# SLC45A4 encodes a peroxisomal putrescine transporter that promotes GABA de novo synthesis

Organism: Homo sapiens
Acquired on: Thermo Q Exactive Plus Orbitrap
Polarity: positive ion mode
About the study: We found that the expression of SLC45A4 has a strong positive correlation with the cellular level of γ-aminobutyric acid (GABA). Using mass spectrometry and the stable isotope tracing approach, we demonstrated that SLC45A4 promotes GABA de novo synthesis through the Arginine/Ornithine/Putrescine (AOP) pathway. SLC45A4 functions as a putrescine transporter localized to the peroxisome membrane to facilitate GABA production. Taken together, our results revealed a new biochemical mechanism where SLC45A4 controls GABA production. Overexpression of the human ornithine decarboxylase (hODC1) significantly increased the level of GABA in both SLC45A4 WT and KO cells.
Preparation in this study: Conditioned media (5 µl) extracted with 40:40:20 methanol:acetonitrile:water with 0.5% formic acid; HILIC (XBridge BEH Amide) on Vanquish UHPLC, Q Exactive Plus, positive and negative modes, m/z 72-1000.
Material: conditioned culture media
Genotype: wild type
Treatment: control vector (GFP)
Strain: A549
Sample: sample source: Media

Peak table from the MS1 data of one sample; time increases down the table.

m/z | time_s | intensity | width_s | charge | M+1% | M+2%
742.495 | 73 | 7.0e4 | 6 | - | - | -
526.431 | 73 | 6.9e4 | 6 | - | - | -
397.306 | 73 | 6.8e4 | 6 | - | - | -
355.246 | 73 | 6.7e4 | 6 | - | - | -
537.340 | 73 | 5.7e4 | 2 | - | - | -
446.254 | 73 | 5.7e4 | 5 | - | - | -
590.426 | 73 | 5.7e4 | 4 | - | - | -
424.363 | 73 | 5.3e4 | 9 | - | - | -
698.469 | 73 | 4.9e4 | 3 | - | - | -
512.416 | 73 | 4.8e4 | 4 | - | - | -
468.390 | 73 | 4.5e4 | 5 | - | - | -
256.227 | 73 | 4.3e4 | 4 | - | - | -
109.102 | 73 | 4.2e4 | 4 | - | - | -
634.452 | 73 | 3.9e4 | 3 | - | - | -
658.474 | 73 | 1.2e5 | 5 | 1 | 37 | -
841.571 | 73 | 1.1e5 | 5 | - | - | -
429.302 | 73 | 8.3e4 | 4 | - | - | -
496.348 | 73 | 5.5e4 | 5 | - | - | -
854.576 | 73 | 4.8e4 | 4 | - | - | -
452.321 | 73 | 4.6e4 | 3 | - | - | -
451.314 | 74 | 1.5e5 | 4 | - | - | -
884.594 | 74 | 1.1e5 | 5 | 1 | 51 | -
786.521 | 74 | 6.7e4 | 6 | - | - | -
628.383 | 74 | 5.4e4 | 6 | - | - | -
928.620 | 74 | 5.2e4 | 5 | - | - | -
830.547 | 74 | 5.2e4 | 4 | - | - | -
399.178 | 74 | 5.0e4 | 7 | - | - | -
169.126 | 74 | 4.5e4 | 8 | - | - | -
874.572 | 74 | 3.8e4 | 2 | - | - | -
490.330 | 75 | 5.7e4 | 5 | - | - | -
316.321 | 75 | 1.0e5 | 8 | - | - | -
495.340 | 75 | 7.4e4 | 4 | 2 | 66 | -
534.358 | 75 | 5.4e4 | 2 | - | - | -
202.144 | 75 | 4.2e4 | 5 | - | - | -
219.174 | 75 | 4.2e4 | 5 | - | - | -
473.328 | 75 | 1.3e5 | 4 | 2 | 53 | -
537.878 | 75 | 1.1e5 | 3 | - | - | -
468.317 | 75 | 7.5e4 | 6 | - | - | -
400.182 | 75 | 5.1e4 | 7 | - | - | -
517.354 | 75 | 4.4e4 | 3 | - | - | -
284.331 | 75 | 4.3e4 | 3 | - | - | -
210.041 | 75 | 4.1e4 | 5 | - | - | -
243.082 | 75 | 4.1e4 | 6 | - | - | -
250.178 | 76 | 8.7e4 | 6 | - | - | -
451.816 | 76 | 7.9e4 | 6 | - | - | -
358.368 | 76 | 6.8e4 | 4 | - | - | -
214.180 | 76 | 5.1e4 | 11 | - | - | -
178.108 | 76 | 3.9e4 | 8 | - | - | -
225.196 | 76 | 3.8e4 | 2 | - | - | -
286.249 | 76 | 7.3e4 | 5 | - | - | -
224.186 | 77 | 4.4e4 | 7 | - | - | -
187.058 | 77 | 3.9e4 | 5 | - | - | -
225.029 | 77 | 4.1e4 | 6 | - | - | -
167.107 | 77 | 4.0e4 | 7 | - | - | -
645.430 | 77 | 7.2e4 | 4 | 2 | 67 | -
667.945 | 77 | 4.9e4 | 3 | - | - | -
760.585 | 77 | 4.3e4 | 3 | - | - | -
725.485 | 77 | 4.0e4 | 2 | - | - | -
338.108 | 77 | 3.9e4 | 3 | - | - | -
587.388 | 78 | 9.1e4 | 4 | 2 | 78 | -
689.456 | 78 | 6.9e4 | 5 | 2 | 101 | -
755.495 | 78 | 6.3e4 | 5 | 2 | 97 | -
565.375 | 78 | 5.5e4 | 3 | - | - | -
623.417 | 78 | 5.2e4 | 3 | - | - | -
268.176 | 78 | 4.5e4 | 3 | - | - | -
267.195 | 78 | 4.4e4 | 4 | - | - | -
188.128 | 78 | 4.3e4 | 3 | - | - | -
115.076 | 78 | 4.3e4 | 6 | - | - | -
697.453 | 78 | 2.0e5 | 6 | 1 | 32 | -
631.414 | 78 | 1.9e5 | 5 | 2 | 55 | -
653.427 | 78 | 1.8e5 | 5 | 2 | 89 | -
719.466 | 78 | 1.8e5 | 6 | - | - | -
609.401 | 78 | 1.4e5 | 5 | 2 | 60 | -
667.443 | 78 | 9.2e4 | 3 | - | - | -
711.469 | 78 | 8.1e4 | 5 | - | - | -
777.508 | 78 | 6.2e4 | 4 | - | - | -
741.479 | 79 | 1.6e5 | 6 | 2 | 79 | -
304.285 | 79 | 5.6e4 | 4 | - | - | -
799.521 | 79 | 4.6e4 | 3 | - | - | -
153.103 | 79 | 4.2e4 | 2 | - | - | -
763.492 | 79 | 1.3e5 | 6 | 2 | 92 | -
733.482 | 79 | 6.6e4 | 6 | 2 | 105 | -
697.955 | 79 | 1.2e5 | 6 | - | - | -
244.264 | 79 | 8.1e4 | 5 | - | - | -
829.531 | 79 | 5.3e4 | 5 | - | - | -
778.010 | 79 | 4.7e4 | 2 | - | - | -
200.201 | 80 | 3.9e4 | 4 | - | - | -
719.968 | 80 | 1.4e5 | 6 | 2 | 50 | -
785.505 | 80 | 1.3e5 | 5 | 2 | 69 | -
807.518 | 80 | 8.8e4 | 5 | 2 | 93 | -
328.212 | 80 | 8.7e4 | 6 | - | - | -
760.461 | 80 | 7.5e4 | 5 | - | - | -
498.310 | 80 | 6.1e4 | 4 | - | - | -
830.033 | 80 | 5.1e4 | 3 | - | - | -
496.339 | 81 | 2.0e5 | 5 | 1 | 28 | -
496.304 | 81 | 1.9e5 | 5 | - | - | -
540.832 | 81 | 1.9e5 | 5 | 2 | 34 | -
716.435 | 81 | 1.7e5 | 5 | 2 | 79 | -
524.371 | 81 | 1.5e5 | 4 | - | - | -
273.167 | 81 | 1.2e5 | 7 | - | - | -
372.223 | 81 | 1.2e5 | 20 | - | - | -
738.448 | 81 | 1.1e5 | 5 | 2 | 76 | -
297.217 | 81 | 1.0e5 | 5 | - | - | -
522.356 | 81 | 9.1e4 | 5 | - | - | -
351.213 | 81 | 8.3e4 | 5 | - | - | -
416.249 | 81 | 8.2e4 | 17 | - | - | -
443.273 | 81 | 7.9e4 | 5 | - | - | -
430.265 | 81 | 7.9e4 | 9 | - | - | -
205.147 | 81 | 7.8e4 | 5 | - | - | -
421.260 | 81 | 6.9e4 | 5 | - | - | -
230.248 | 81 | 6.8e4 | 5 | - | - | -
369.224 | 81 | 6.6e4 | 16 | - | - | -
692.406 | 81 | 6.4e4 | 5 | - | - | -
203.995 | 81 | 6.2e4 | 45 | - | - | -
415.278 | 81 | 6.1e4 | 2 | - | - | -
460.312 | 81 | 5.7e4 | 5 | - | - | -
169.170 | 81 | 5.6e4 | 4 | - | - | -
592.390 | 81 | 5.5e4 | 5 | - | - | -
512.986 | 81 | 5.4e4 | 3 | - | - | -
636.417 | 81 | 5.2e4 | 4 | - | - | -
395.239 | 81 | 5.1e4 | 3 | - | - | -
527.661 | 81 | 5.0e4 | 3 | - | - | -
393.265 | 81 | 4.9e4 | 2 | - | - | -
344.207 | 81 | 4.9e4 | 3 | - | - | -
282.191 | 81 | 4.8e4 | 9 | - | - | -
163.100 | 81 | 4.6e4 | 18 | - | - | -
437.291 | 81 | 4.6e4 | 4 | - | - | -
252.189 | 81 | 4.5e4 | 9 | - | - | -
267.144 | 81 | 4.3e4 | 8 | - | - | -
433.283 | 81 | 4.0e4 | 3 | - | - | -
141.102 | 81 | 3.9e4 | 3 | - | - | -
230.140 | 81 | 3.9e4 | 10 | - | - | -
520.333 | 81 | 1.4e5 | 5 | - | - | -
452.278 | 81 | 9.7e4 | 6 | - | - | -
548.364 | 81 | 5.9e4 | 4 | - | - | -
242.100 | 81 | 5.4e4 | 9 | - | - | -
416.286 | 81 | 5.2e4 | 4 | - | - | -
465.286 | 81 | 4.7e4 | 3 | - | - | -
703.575 | 81 | 4.7e4 | 3 | - | - | -
155.118 | 81 | 4.6e4 | 8 | - | - | -
223.154 | 81 | 4.5e4 | 9 | - | - | -
413.250 | 81 | 4.5e4 | 3 | - | - | -
178.108 | 81 | 4.0e4 | 2 | - | - | -
542.336 | 81 | 4.7e4 | 3 | - | - | -
194.147 | 81 | 4.4e4 | 8 | - | - | -
564.359 | 82 | 9.4e4 | 17 | - | - | -
608.386 | 82 | 8.5e4 | 6 | - | - | -
760.962 | 82 | 5.6e4 | 3 | - | - | -
177.038 | 82 | 4.8e4 | 21 | - | - | -
481.317 | 82 | 4.0e4 | 4 | - | - | -
432.280 | 82 | 1.9e5 | 17 | - | - | -
694.924 | 82 | 1.4e5 | 6 | - | - | -
476.307 | 82 | 1.4e5 | 5 | - | - | -
496.806 | 82 | 8.9e4 | 5 | - | - | -
563.347 | 82 | 8.2e4 | 5 | - | - | -
652.412 | 82 | 6.8e4 | 5 | - | - | -
377.233 | 82 | 5.5e4 | 2 | - | - | -
345.231 | 82 | 5.4e4 | 21 | - | - | -
323.197 | 82 | 5.1e4 | 16 | - | - | -
504.301 | 82 | 4.4e4 | 3 | - | - | -
474.291 | 82 | 1.8e5 | 6 | 2 | 40 | -
183.062 | 82 | 1.8e5 | 18 | - | - | -
495.314 | 82 | 8.0e4 | 5 | - | - | -
517.328 | 82 | 7.6e4 | 4 | - | - | -
560.328 | 82 | 6.0e4 | 20 | - | - | -
516.302 | 82 | 4.5e4 | 3 | - | - | -
473.301 | 83 | 8.4e4 | 5 | - | - | -
301.205 | 83 | 6.7e4 | 25 | - | - | -
185.165 | 83 | 6.1e4 | 24 | - | - | -
305.157 | 83 | 5.4e4 | 17 | - | - | -
429.275 | 83 | 7.5e4 | 9 | - | - | -
309.217 | 83 | 6.4e4 | 18 | - | - | -
648.380 | 83 | 6.0e4 | 13 | - | - | -
289.126 | 83 | 5.5e4 | 16 | - | - | -
389.258 | 83 | 4.9e4 | 15 | - | - | -
261.131 | 83 | 1.2e5 | 17 | - | - | -
451.288 | 83 | 7.9e4 | 6 | - | - | -
257.179 | 83 | 5.1e4 | 22 | - | - | -
253.128 | 84 | 6.4e4 | 23 | - | - | -
407.262 | 84 | 5.7e4 | 6 | - | - | -
226.144 | 84 | 5.5e4 | 24 | - | - | -
318.264 | 84 | 5.2e4 | 15 | - | - | -
178.107 | 84 | 5.0e4 | 34 | - | - | -
209.138 | 84 | 4.9e4 | 11 | - | - | -
232.047 | 84 | 4.8e4 | 37 | - | - | -
130.142 | 84 | 4.5e4 | 12 | - | - | -
230.140 | 84 | 4.1e4 | 3 | - | - | -
302.196 | 84 | 3.8e4 | 1 | - | - | -
322.213 | 84 | 6.8e4 | 10 | - | - | -
188.176 | 84 | 6.4e4 | 13 | - | - | -
152.071 | 84 | 5.6e4 | 31 | - | - | -
323.040 | 84 | 5.0e4 | 7 | - | - | -
183.025 | 84 | 4.9e4 | 16 | - | - | -
118.150 | 84 | 4.6e4 | 13 | - | - | -
247.004 | 85 | 9.2e4 | 16 | - | - | -
177.143 | 85 | 4.8e4 | 14 | - | - | -
252.171 | 85 | 5.3e4 | 25 | - | - | -
208.075 | 85 | 4.0e4 | 5 | - | - | -
185.021 | 85 | 1.6e5 | 19 | - | - | -
194.041 | 85 | 8.0e4 | 17 | - | - | -
